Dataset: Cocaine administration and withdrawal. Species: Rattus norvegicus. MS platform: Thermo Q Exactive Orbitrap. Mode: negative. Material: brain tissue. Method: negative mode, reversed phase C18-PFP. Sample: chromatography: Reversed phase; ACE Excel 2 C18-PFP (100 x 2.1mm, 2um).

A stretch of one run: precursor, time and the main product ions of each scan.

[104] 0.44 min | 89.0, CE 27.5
88.0	5
88.9	100

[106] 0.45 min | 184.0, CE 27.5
57.0	12
89.0	60
92.9	4
94.1	4
97.1	6
100.8	5
121.2	5
123.0	4
125.1	17
137.1	11
139.0	100
140.1	25
141.1	12
142.7	4
150.9	4
153.2	7
153.9	19
155.0	17
156.1	3
165.0	38
166.0	24
184.1	4

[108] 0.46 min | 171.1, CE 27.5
99.0	2
109.1	1
111.2	3
112.8	3
113.4	2
114.1	1
125.0	3
126.4	12
127.1	18
128.2	2
129.1	1
135.0	1
141.3	3
143.0	3
152.1	4
153.1	24
154.1	1
171.0	100

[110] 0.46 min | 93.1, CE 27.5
91.9	7
93.0	100

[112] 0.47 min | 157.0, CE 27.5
87.0	2
97.0	1
98.1	1
112.0	1
113.0	7
116.3	1
127.0	1
128.3	1
128.9	1
138.3	2
139.0	6
157.1	100

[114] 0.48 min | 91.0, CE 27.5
59.0	5
70.9	8
89.0	3
90.9	100

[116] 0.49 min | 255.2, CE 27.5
101.1	3
197.1	7
210.2	12
211.0	12
236.0	13
237.0	100
238.0	18
240.3	5
255.2	49

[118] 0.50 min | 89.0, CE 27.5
87.9	5
89.0	100

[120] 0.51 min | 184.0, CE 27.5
68.9	10
85.0	4
89.0	90
97.0	3
101.0	8
107.2	4
109.0	21
111.0	8
112.8	10
125.1	12
126.1	5
135.3	4
139.0	100
140.2	12
141.0	10
153.0	8
154.7	29
155.3	4
155.9	7
165.1	81
166.1	40
169.0	3

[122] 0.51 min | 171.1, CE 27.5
106.2	2
108.8	3
113.0	2
115.1	2
124.2	1
125.1	7
126.3	15
127.1	37
128.0	5
138.2	1
139.8	1
152.0	2
153.0	25
154.0	4
171.0	100

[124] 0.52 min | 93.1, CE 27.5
92.9	100

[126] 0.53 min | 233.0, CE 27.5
144.9	100
171.0	18
214.8	7

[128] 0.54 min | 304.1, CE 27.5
113.0	5
146.0	11
157.0	42
242.1	11
285.1	10
286.1	100

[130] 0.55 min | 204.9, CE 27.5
125.0	100
161.0	5
186.4	4
187.0	77

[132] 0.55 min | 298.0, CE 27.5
157.0	30
236.0	21
280.0	100

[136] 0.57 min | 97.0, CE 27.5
79.0	1
96.9	100

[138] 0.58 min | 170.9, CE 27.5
78.9	100
127.0	6
171.0	6

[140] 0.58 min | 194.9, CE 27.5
96.9	3
177.0	100

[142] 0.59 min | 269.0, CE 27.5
171.0	100

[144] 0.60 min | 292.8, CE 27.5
194.9	100

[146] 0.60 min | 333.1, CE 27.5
152.9	100
240.9	66
242.0	4

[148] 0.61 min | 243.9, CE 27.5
96.9	100
146.0	45
168.0	4
180.6	4
181.8	94
197.8	4
199.5	65

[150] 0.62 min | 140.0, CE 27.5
78.9	100
139.9	50

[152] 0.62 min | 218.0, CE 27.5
168.0	100

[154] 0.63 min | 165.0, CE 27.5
74.9	8
85.0	3
124.0	7
129.0	36
146.1	6
146.9	100
164.9	7

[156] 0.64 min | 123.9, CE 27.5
124.1	100

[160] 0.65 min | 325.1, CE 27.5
127.1	4
145.0	100
178.9	10

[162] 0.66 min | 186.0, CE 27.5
88.0	8
91.0	7
92.0	24
93.0	15
104.0	8
114.9	8
116.0	13
118.0	22
122.0	9
123.0	11
124.0	28
134.8	8
141.0	38
146.0	20
147.0	37
148.0	25
149.0	9
155.0	11
165.2	7
166.0	39
167.0	100
168.1	50

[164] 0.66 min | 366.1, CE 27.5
112.8	4
124.5	4
161.0	7
178.9	100
180.0	5
184.1	5
185.1	23
186.1	24
246.2	5
276.1	17
277.0	4
279.8	5
280.9	15
281.9	3
305.6	7
306.3	4
309.1	5
310.6	6
320.9	11
322.0	6
346.9	5
348.1	5

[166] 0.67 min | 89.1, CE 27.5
59.0	10
71.0	16
88.9	100

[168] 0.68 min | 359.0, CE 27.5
160.9	8
167.9	8
171.0	14
172.0	6
173.1	12
179.0	46
221.0	32
239.2	14
242.1	10
269.1	11
272.9	50
274.0	100
274.9	23
288.9	16
296.1	6
297.0	6
299.1	10
313.3	5
314.1	13
315.1	15
340.1	10
341.3	13

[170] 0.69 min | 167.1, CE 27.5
123.0	3
123.9	59
124.9	4
166.9	100

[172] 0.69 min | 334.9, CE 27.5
167.1	100

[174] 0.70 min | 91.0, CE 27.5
59.1	2
71.1	3
89.0	3
91.1	100

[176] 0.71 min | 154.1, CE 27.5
93.0	1
108.0	1
109.0	1
110.1	1
118.0	1
136.0	13
137.1	14
154.0	100

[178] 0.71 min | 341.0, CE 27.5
101.0	7
113.0	4
118.9	8
142.0	5
143.0	6
149.0	3
154.1	8
161.0	100
166.9	93
178.4	13
179.1	91
221.1	16
231.7	3
250.1	9
251.1	5
280.3	8
281.0	11
322.5	12
323.2	21

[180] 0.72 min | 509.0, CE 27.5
166.9	100

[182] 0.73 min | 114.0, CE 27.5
114.1	100

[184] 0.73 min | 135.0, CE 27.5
91.0	100
135.1	7

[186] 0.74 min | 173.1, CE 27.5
131.0	100
156.0	9

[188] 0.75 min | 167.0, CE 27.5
102.1	2
107.0	9
124.0	45
125.0	1
166.9	100

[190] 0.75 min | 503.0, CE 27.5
161.0	8
179.0	18
221.1	24
262.7	15
280.3	5
280.9	31
323.2	4
341.0	22
425.1	100
443.0	5
466.9	5
484.9	73

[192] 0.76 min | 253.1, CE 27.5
86.9	4
89.0	21
90.9	11
101.0	38
112.9	25
119.0	31
125.0	5
131.0	12
142.9	34
149.0	6
150.9	12
161.0	44
179.0	100

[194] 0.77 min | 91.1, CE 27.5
59.0	3
70.9	5
89.0	2
90.9	100

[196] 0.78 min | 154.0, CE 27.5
93.1	2
108.1	1
109.1	3
110.0	2
117.9	2
135.9	27
136.9	27
153.9	100

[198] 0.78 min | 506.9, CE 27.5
253.0	100

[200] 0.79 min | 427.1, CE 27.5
131.1	6
173.1	100

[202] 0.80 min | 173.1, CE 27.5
131.0	100
155.0	7
173.0	44

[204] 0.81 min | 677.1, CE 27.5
221.1	5
280.9	4
323.1	5
341.0	59
383.2	5
424.3	3
425.0	20
503.0	100

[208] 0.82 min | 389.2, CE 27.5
164.9	49
285.1	33
327.9	14
372.0	100

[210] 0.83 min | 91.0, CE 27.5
59.0	6
70.9	9
89.0	4
90.9	100

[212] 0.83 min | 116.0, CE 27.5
116.1	100

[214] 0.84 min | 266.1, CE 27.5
178.0	15
222.0	100

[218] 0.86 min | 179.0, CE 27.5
135.0	1
135.9	35
137.0	2
151.0	1
161.0	2
179.0	100

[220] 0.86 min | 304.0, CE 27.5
149.0	5
222.1	6
224.0	100
225.1	8
260.0	4

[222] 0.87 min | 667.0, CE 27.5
221.1	5
323.0	13
324.2	5
340.9	68
342.0	33
424.4	5
425.0	11
425.8	13
503.1	100
504.1	75
545.3	4
546.2	11
586.9	6
588.0	14
605.0	13
605.9	19

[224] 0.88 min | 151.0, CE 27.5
108.0	3
151.0	100

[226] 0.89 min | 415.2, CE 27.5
131.0	4
143.0	17
149.1	3
160.9	17
179.0	100
221.1	15
235.1	14
253.1	31
262.0	51
263.0	11
280.6	5
323.1	4
341.0	5

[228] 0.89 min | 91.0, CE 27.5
59.0	7
70.9	9
88.9	4
90.9	100

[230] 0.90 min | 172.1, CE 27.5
86.1	4
110.0	9
112.0	4
125.9	5
127.0	7
128.1	18
130.0	62
131.1	10
153.9	100
155.0	12
172.1	4
